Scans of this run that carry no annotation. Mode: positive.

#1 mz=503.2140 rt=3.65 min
70.0669 | 34
130.0650 | 105
146.0607 | 35
156.0801 | 54
183.0909 | 245
184.0755 | 492
185.0807 | 94
188.0709 | 83
189.0735 | 33
201.1236 | 40
209.0926 | 35
229.0973 | 999
229.1546 | 98
230.0996 | 174
231.1058 | 45
263.1368 | 33
265.1304 | 35
283.1443 | 31
326.2063 | 35
328.1670 | 71
346.1545 | 33
363.1782 | 40
474.2069 | 55
475.2214 | 30

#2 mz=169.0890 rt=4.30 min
84.9609 | 77
92.0495 | 89
108.0022 | 57
109.0109 | 229
110.0192 | 90
124.0220 | 316
134.0043 | 88
135.0133 | 999
136.0205 | 440
137.0181 | 71
166.9861 | 36

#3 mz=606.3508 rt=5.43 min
70.0670 | 57
97.0670 | 65
123.0416 | 69
130.0495 | 97
137.0577 | 75
139.0076 | 62
147.0774 | 372
153.0898 | 53
183.0601 | 61
195.0996 | 51
197.0803 | 64
211.0971 | 51
211.1449 | 61
222.1502 | 114
237.1066 | 69
244.1294 | 999
245.1326 | 60
255.1224 | 72
277.1464 | 50
293.1335 | 55
295.1112 | 61
295.1506 | 80
329.1559 | 56
333.2062 | 65
337.1004 | 95
365.1366 | 55

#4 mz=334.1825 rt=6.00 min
105.0324 | 277
111.0813 | 54
149.0600 | 999
157.0173 | 94

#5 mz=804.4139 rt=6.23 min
122.0601 | 47
123.0412 | 37
140.0697 | 69
152.0710 | 186
153.0740 | 42
170.0810 | 48
181.0850 | 42
188.0915 | 54
197.0773 | 45
206.1008 | 38
220.0366 | 84
294.0728 | 56
339.2902 | 999
340.2927 | 217
350.1439 | 46
480.3064 | 88
540.3113 | 207
541.3113 | 39
558.3197 | 916
559.3239 | 340
560.3284 | 49
570.3159 | 36
588.3276 | 114
589.3327 | 56
606.3423 | 64
607.3357 | 34
768.3962 | 53
804.4072 | 61

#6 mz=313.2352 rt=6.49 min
95.0863 | 27
105.0345 | 130
112.9910 | 36
123.0406 | 28
133.1021 | 19
136.9310 | 23
149.0596 | 360
181.0837 | 31
184.0728 | 53
311.1795 | 24
313.2346 | 999

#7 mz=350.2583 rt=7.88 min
85.1023 | 33
93.0213 | 51
95.0855 | 183
98.9761 | 39
109.1023 | 33
112.0289 | 135
112.9887 | 40
121.0335 | 63
123.1146 | 30
131.0018 | 438
149.0123 | 387
167.0228 | 239
193.0849 | 32
209.0778 | 51
223.0483 | 188
239.2368 | 73
295.1958 | 332
296.1956 | 33
313.2050 | 471
313.2738 | 96
314.2090 | 85
331.2150 | 999
332.2191 | 202
333.2169 | 36

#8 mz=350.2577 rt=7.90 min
95.0854 | 57
109.1008 | 37
112.0286 | 107
112.9914 | 39
121.0313 | 46
123.0436 | 47
131.0016 | 452
137.0579 | 38
149.0133 | 343
167.0240 | 90
223.0524 | 256
231.1420 | 64
239.2361 | 39
295.1965 | 339
296.2005 | 61
313.2056 | 505
313.2697 | 51
314.2053 | 116
331.2162 | 999
332.2175 | 102
333.2123 | 45

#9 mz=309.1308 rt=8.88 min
116.1091 | 999
123.0432 | 638
123.0814 | 814
137.0634 | 672
142.1202 | 806
181.0807 | 806
307.1462 | 722
309.1342 | 764

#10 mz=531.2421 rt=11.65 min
121.0632 | 123
123.0418 | 999
137.0584 | 294
151.0736 | 123
165.0540 | 180
179.0699 | 117
181.0831 | 248
193.0830 | 242
195.0986 | 145
197.0789 | 356
209.0806 | 190
211.0945 | 254
221.1181 | 137
223.0953 | 163
237.1117 | 208
251.1226 | 106
253.1077 | 115
255.1224 | 492
267.1233 | 155
269.1365 | 168
271.1135 | 198
283.1165 | 141
295.1535 | 130
311.1469 | 130
323.1522 | 105
399.1989 | 103
529.4197 | 204
529.4585 | 210

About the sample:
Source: Homo sapiens
MS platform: maXis
Material: milk feed
Method: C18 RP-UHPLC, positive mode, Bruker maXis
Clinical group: preterm infant
Data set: CMI - IPH - The Association Between Milk Feedings in the Preterm Population
Repository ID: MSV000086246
